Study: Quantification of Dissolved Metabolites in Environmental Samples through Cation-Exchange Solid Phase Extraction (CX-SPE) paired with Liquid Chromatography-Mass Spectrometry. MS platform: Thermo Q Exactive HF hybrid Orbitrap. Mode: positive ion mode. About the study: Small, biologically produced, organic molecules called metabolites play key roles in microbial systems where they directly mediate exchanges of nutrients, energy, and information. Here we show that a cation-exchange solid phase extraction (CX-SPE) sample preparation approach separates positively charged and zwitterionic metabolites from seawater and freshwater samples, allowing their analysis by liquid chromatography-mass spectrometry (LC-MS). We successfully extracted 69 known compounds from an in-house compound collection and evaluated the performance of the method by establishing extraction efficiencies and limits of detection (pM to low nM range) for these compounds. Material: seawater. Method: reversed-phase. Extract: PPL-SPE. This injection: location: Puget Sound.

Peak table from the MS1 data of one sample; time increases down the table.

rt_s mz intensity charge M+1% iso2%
511 331.133 1.1e5 1 29 -
512 172.170 4.4e5 1 12 -
513 199.170 6.5e4 - - -
514 328.212 2.0e5 1 20 -
514 293.175 9.2e4 - - -
514 356.244 7.4e4 - - -
515 311.186 4.4e5 1 22 -
516 284.041 3.1e5 1 14 12
516 295.227 2.0e5 1 19 -
516 376.270 2.0e5 1 25 -
516 209.077 1.3e5 - - -
516 199.988 1.9e5 - - -
516 142.034 1.5e5 - - -
516 158.981 1.4e5 - - -
516 277.217 9.7e4 - - -
517 102.027 7.7e4 - - -
517 271.003 1.5e5 - - -
517 111.537 8.1e4 - - -
518 153.033 8.6e4 - - -
518 335.128 7.5e4 - - -
518 167.070 9.4e4 - - -
518 233.108 6.9e4 - - -
518 241.086 6.5e4 - - -
519 156.984 4.1e5 - - -
519 450.140 2.5e5 1 23 -
519 478.171 1.5e5 1 23 -
519 455.095 6.8e4 - - -
520 111.021 2.8e5 - - -
520 167.549 1.4e5 - - -
521 199.988 1.9e5 - - -
521 226.123 3.9e5 1 16 -
522 183.081 1.0e5 - - -
522 102.027 7.0e4 - - -
523 237.091 1.9e5 1 18 -
523 255.102 1.3e5 - - -
523 343.296 1.2e5 1 20 -
523 188.564 4.7e5 - - -
524 111.021 3.2e5 - - -
524 156.991 1.1e5 - - -
524 95.050 4.7e5 - - -
525 432.239 6.4e4 - - -
525 227.136 3.3e5 2 25 -
525 355.246 9.8e4 - - -
525 315.253 9.8e4 - - -
525 206.623 7.3e4 - - -
525 297.243 3.3e5 1 22 -
525 279.232 2.2e5 1 22 -
525 149.060 8.5e4 - - -
526 167.070 3.7e5 1 10 -
526 335.128 1.1e5 1 24 -
527 102.092 1.7e5 - - -
528 102.027 7.4e4 - - -
528 95.050 4.7e5 - - -
528 353.215 8.4e4 - - -
529 102.092 1.8e5 - - -
529 209.077 1.2e5 - - -
529 199.988 1.7e5 - - -
529 399.211 1.1e5 1 32 -
531 111.021 3.3e5 - - -
531 199.988 1.8e5 - - -
531 230.248 1.1e5 - - -
531 331.191 1.0e5 1 27 -
532 168.010 8.4e4 - - -
535 339.153 1.6e5 1 22 -
535 308.259 1.2e5 - - -
537 475.214 7.7e4 - - -
537 188.564 4.2e5 - - -
537 193.102 2.0e5 - - -
537 268.180 8.8e4 - - -
538 474.211 3.0e5 - - -
538 359.243 2.9e5 1 30 -
538 313.179 1.7e5 - - -
538 94.546 1.1e5 - - -
538 362.124 9.6e4 - - -
538 134.090 9.7e4 - - -
538 156.991 1.1e5 - - -
538 307.097 1.1e5 - - -
539 188.564 4.5e5 - - -
539 433.184 6.9e4 - - -
539 226.217 2.8e5 1 15 -
539 207.175 1.2e5 - - -
539 102.027 7.4e4 - - -
540 319.133 2.0e5 1 26 -
540 102.092 1.9e5 - - -
540 207.607 8.0e4 - - -
542 103.032 2.2e5 - - -
542 103.038 1.2e5 - - -
542 209.077 1.3e5 - - -
542 318.281 7.3e4 - - -
543 437.044 8.0e4 - - -
543 111.021 3.2e5 - - -
543 167.549 1.3e5 - - -
543 169.009 8.2e4 - - -
544 253.180 8.0e4 - - -
544 227.201 6.5e4 - - -
545 209.190 1.4e5 - - -
546 208.615 8.5e4 - - -
546 102.092 1.7e5 - - -
547 111.021 3.2e5 - - -
547 272.222 1.4e5 - - -
547 94.546 1.4e5 - - -
547 393.286 2.4e5 1 25 -
547 376.260 1.9e5 1 20 -
547 421.318 1.2e5 1 31 -
547 272.259 8.5e4 - - -
547 254.212 7.0e4 - - -
548 440.063 7.0e4 - - -
549 460.213 1.1e5 1 38 -
550 339.153 3.5e5 1 24 -
551 234.186 7.1e4 - - -
551 289.176 9.4e4 - - -
551 334.234 7.9e4 - - -
551 318.301 6.7e4 - - -
551 167.549 1.5e5 - - -
552 111.021 3.4e5 - - -
552 448.218 3.3e5 1 20 -
552 331.133 2.2e5 1 28 -
552 476.250 1.7e5 1 25 -
552 440.171 1.4e5 1 33 -
552 431.192 1.4e5 1 24 -
552 295.191 1.3e5 1 22 -
552 291.157 8.8e4 - - -
552 195.138 6.8e4 - - -
553 314.233 4.3e5 1 15 -
553 102.092 1.5e5 - - -
553 216.096 1.3e5 - - -
553 453.174 9.5e4 - - -
554 95.050 3.6e5 - - -
554 291.273 1.8e5 - - -
555 188.564 3.9e5 - - -
556 111.021 3.1e5 - - -
557 253.123 1.0e5 - - -
557 209.077 1.4e5 - - -
558 95.050 3.8e5 - - -
558 135.097 7.5e4 - - -
558 460.270 6.8e4 - - -
558 415.212 6.4e4 - - -
558 124.041 1.3e5 - - -
559 102.092 1.7e5 - - -
559 460.195 1.3e5 1 28 -
560 272.259 4.5e5 1 16 -
561 498.177 1.1e5 1 34 -
561 263.546 9.7e4 - - -
561 274.036 6.7e4 - - -
562 304.191 1.5e5 1 22 -
562 418.238 6.4e4 - - -
562 262.547 1.2e5 2 19 -
562 298.180 1.0e5 - - -
563 207.578 6.7e4 - - -
563 102.092 1.5e5 - - -
563 275.105 8.8e4 - - -
564 257.168 6.7e4 - - -
565 348.217 3.4e5 1 22 -
565 111.021 3.1e5 - - -
565 170.097 2.0e5 1 12 -
565 383.061 1.2e5 - - -
565 376.249 7.4e4 - - -
566 288.254 2.5e5 1 19 -
566 331.191 7.2e4 - - -
567 278.248 2.3e5 1 23 -
567 301.180 2.1e5 1 21 -
568 488.226 3.5e5 1 28 -
568 392.244 3.2e5 1 22 -
568 472.213 1.5e5 1 30 -
568 437.175 1.3e5 1 36 -
568 140.015 9.3e4 - - -
568 94.546 1.1e5 - - -
569 199.988 1.5e5 - - -
569 102.092 1.7e5 - - -
569 447.200 1.1e5 1 25 -
570 436.270 1.1e5 1 28 -
570 410.052 1.3e5 1 20 -
571 143.011 2.9e5 - - -
571 111.021 2.7e5 - - -
571 265.180 8.6e4 - - -
571 410.160 7.6e4 1 25 -
572 480.296 7.3e4 - - -
573 167.549 1.9e5 - - -
573 95.050 4.1e5 - - -
573 524.323 6.9e4 1 44 -
573 311.186 6.7e4 - - -
573 430.202 3.1e5 1 27 -
573 315.196 1.6e5 1 24 -
573 209.077 1.4e5 - - -
574 111.021 3.2e5 - - -
574 267.091 1.6e5 2 31 -
574 297.083 1.3e5 - - -
574 94.546 1.2e5 - - -
574 214.253 9.6e4 - - -
574 337.075 8.9e4 - - -
574 223.064 2.3e5 - - -
574 218.050 1.0e5 - - -
575 514.317 3.1e5 1 33 -
575 119.086 1.6e5 - - -
575 268.110 1.3e5 2 34 -
575 453.168 1.1e5 1 28 -
575 568.349 8.7e4 - - -
575 103.532 6.8e4 - - -
575 437.194 4.1e5 1 21 -
575 281.139 1.1e5 - - -
575 488.099 1.0e5 1 36 -
575 612.375 8.3e4 1 47 -
575 197.537 7.8e4 - - -
575 135.081 7.7e4 - - -
575 188.564 4.8e5 - - -
575 247.596 1.5e5 2 37 -
575 111.021 2.7e5 - - -
575 102.092 2.1e5 - - -
576 656.401 6.9e4 - - -
576 303.196 9.2e4 - - -
576 440.171 8.0e4 - - -
577 182.033 7.2e4 - - -
577 352.155 1.0e5 1 29 -
578 277.217 8.9e4 - - -
578 297.073 2.0e5 1 12 -
579 534.256 2.3e5 1 25 -
579 562.287 8.7e4 1 41 -
579 517.229 9.7e4 - - -
580 209.077 1.5e5 - - -
580 327.160 1.3e5 1 22 -
580 95.050 3.7e5 - - -
581 318.215 7.5e4 - - -
581 295.227 6.7e4 - - -
581 124.042 1.1e5 - - -
581 329.215 1.0e5 - - -
581 488.208 8.7e4 - - -
581 468.166 8.2e4 - - -
581 359.128 6.6e4 - - -
582 404.265 1.1e5 1 26 -
582 256.227 1.1e5 - - -
583 124.041 1.1e5 - - -
583 355.238 3.1e5 1 22 -
583 283.191 6.4e4 - - -
583 281.248 1.4e5 - - -
583 299.258 1.3e5 - - -
583 165.068 1.1e5 - - -
584 111.021 3.1e5 - - -
584 313.235 1.1e5 - - -
584 337.105 4.5e5 1 18 -
584 474.211 4.0e5 1 22 -
584 308.280 3.8e5 1 16 -
584 279.207 3.4e5 1 16 -
584 291.253 2.1e5 1 16 -
584 332.150 2.1e5 1 20 -
584 219.138 1.1e5 2 41 -
584 336.311 9.0e4 - - -
584 360.181 2.7e5 1 28 -
584 315.123 1.7e5 1 24 -
584 433.184 7.6e4 - - -
585 410.160 1.0e5 - - -
585 430.202 2.3e5 1 39 -
585 488.099 1.1e5 1 36 -
586 230.248 7.8e4 - - -
586 102.092 1.8e5 - - -
586 437.175 8.2e4 1 31 -
586 267.091 7.9e4 2 46 -
586 335.280 2.9e5 1 18 -
586 357.262 1.2e5 1 16 -
586 124.043 1.1e5 - - -
586 472.213 7.9e4 1 27 -
587 380.338 9.4e4 - - -
587 239.623 1.7e5 2 35 -
588 279.232 1.7e5 1 18 -
588 337.235 8.5e4 - - -
588 332.280 2.3e5 1 19 -
588 297.243 1.7e5 1 18 -
588 379.306 1.5e5 1 26 -
588 315.253 1.4e5 1 22 -
588 401.288 1.3e5 - - -
588 218.130 1.1e5 2 25 -
588 356.280 8.8e4 - - -
588 147.031 6.5e4 - - -
588 331.231 3.1e5 1 21 -
588 124.041 1.0e5 - - -
589 440.359 3.9e5 1 24 -
589 162.547 7.4e4 - - -
589 265.217 6.7e4 - - -
589 111.021 3.2e5 - - -
590 299.258 1.5e5 1 20 -
590 219.138 1.2e5 - - -
590 484.385 9.6e4 1 34 -
590 299.034 9.3e4 - - -
590 281.248 7.6e4 - - -
590 303.232 7.6e4 - - -
590 528.411 7.1e4 - - -
591 94.546 1.2e5 - - -
591 173.030 3.7e5 - - -
592 188.564 4.3e5 - - -
592 95.050 3.3e5 - - -
593 140.021 4.9e5 - - -
593 267.172 6.5e4 - - -
593 410.052 7.6e4 - - -
594 200.201 1.5e5 - - -
595 442.202 2.3e5 1 30 -
595 502.242 2.0e5 1 28 -
595 209.077 1.3e5 - - -
595 313.180 1.0e5 - - -
595 470.233 8.5e4 1 38 -
595 273.091 1.0e5 - - -
595 461.215 7.0e4 - - -
596 297.243 9.2e4 - - -
596 352.155 6.4e4 - - -
596 371.093 4.1e5 1 26 11
596 468.166 7.9e4 - - -
597 430.202 3.0e5 1 30 -
597 267.091 9.5e4 - - -
598 315.253 1.3e5 - - -
599 239.623 6.4e4 - - -
599 167.994 1.4e5 - - -
599 188.564 3.7e5 - - -
599 274.036 2.7e5 - - -
600 95.050 3.2e5 - - -
600 302.306 1.9e5 - - -
601 218.102 1.2e5 2 24 -
601 440.176 9.0e4 - - -
602 458.197 1.9e5 1 28 -
602 209.077 1.0e5 - - -
602 111.021 2.9e5 - - -
602 124.041 1.1e5 - - -
603 408.181 8.9e4 - - -
604 380.150 1.2e5 1 28 -
606 111.021 3.1e5 - - -
606 285.113 2.4e5 1 20 -
607 336.254 8.1e4 - - -
607 488.226 3.2e5 1 28 8
607 371.093 3.2e5 1 28 8
607 255.232 9.9e4 - - -
609 347.216 2.3e5 1 24 -
609 447.200 9.0e4 - - -
609 111.021 3.1e5 - - -
610 279.232 8.4e4 - - -
610 325.238 7.6e4 - - -
610 102.092 1.8e5 - - -
610 258.280 1.9e5 1 19 -
612 141.014 8.9e4 - - -
613 102.092 1.4e5 - - -
613 536.244 6.9e4 1 39 -
614 319.227 3.2e5 1 24 -
614 458.197 1.4e5 - - -
614 259.170 7.0e4 - - -
614 221.118 1.3e5 - - -
614 147.044 7.6e4 - - -
616 442.202 2.1e5 - - -
616 207.175 7.3e4 - - -
616 313.228 7.3e4 - - -
617 318.301 1.5e5 - - -
617 399.251 2.7e5 1 22 -
617 102.092 1.7e5 - - -
618 111.021 3.1e5 - - -
618 148.025 1.3e5 - - -
618 309.207 9.2e4 - - -
618 322.296 2.1e5 1 18 -
618 305.269 1.5e5 1 20 -
618 358.980 1.0e5 - - -
618 261.243 7.4e4 - - -
618 327.251 7.1e4 - - -
619 95.050 3.0e5 - - -
620 343.154 9.1e4 - - -
620 388.212 9.0e4 - - -
620 189.060 2.4e5 2 17 -
620 102.092 2.2e5 - - -
620 365.137 1.0e5 - - -
620 95.050 4.3e5 - - -
620 391.285 2.4e5 1 23 -
620 209.077 2.1e5 - - -
620 274.090 1.9e5 2 32 -
620 163.076 1.8e5 - - -
620 216.095 1.7e5 - - -
620 228.232 1.4e5 - - -
620 172.153 1.3e5 - - -
620 163.133 1.2e5 - - -
620 190.058 9.2e4 - - -
620 380.150 8.8e4 - - -
620 176.554 7.6e4 - - -
621 199.181 1.4e5 - - -
621 380.096 1.2e5 - - -
621 199.054 8.3e4 - - -
621 186.185 6.9e4 - - -
622 356.280 1.2e5 1 17 -
622 312.254 8.4e4 - - -
622 293.175 1.4e5 1 20 -
622 216.096 1.7e5 - - -
623 442.202 1.6e5 1 32 -
623 470.197 1.1e5 - - -
623 124.041 1.1e5 - - -
623 275.201 8.4e4 - - -
623 430.244 8.3e4 - - -
624 271.227 3.5e5 1 16 -
624 536.244 7.0e4 - - -
625 300.290 6.7e4 - - -
626 111.021 3.4e5 - - -
626 219.175 2.0e5 1 17 -
627 102.533 4.8e5 - - -
627 249.185 3.0e5 1 21 -
627 380.078 9.7e4 - - -
627 293.212 1.6e5 - - -
627 209.077 1.6e5 - - -
628 124.041 1.2e5 - - -
629 502.242 2.5e5 1 30 -
629 219.115 9.3e4 - - -
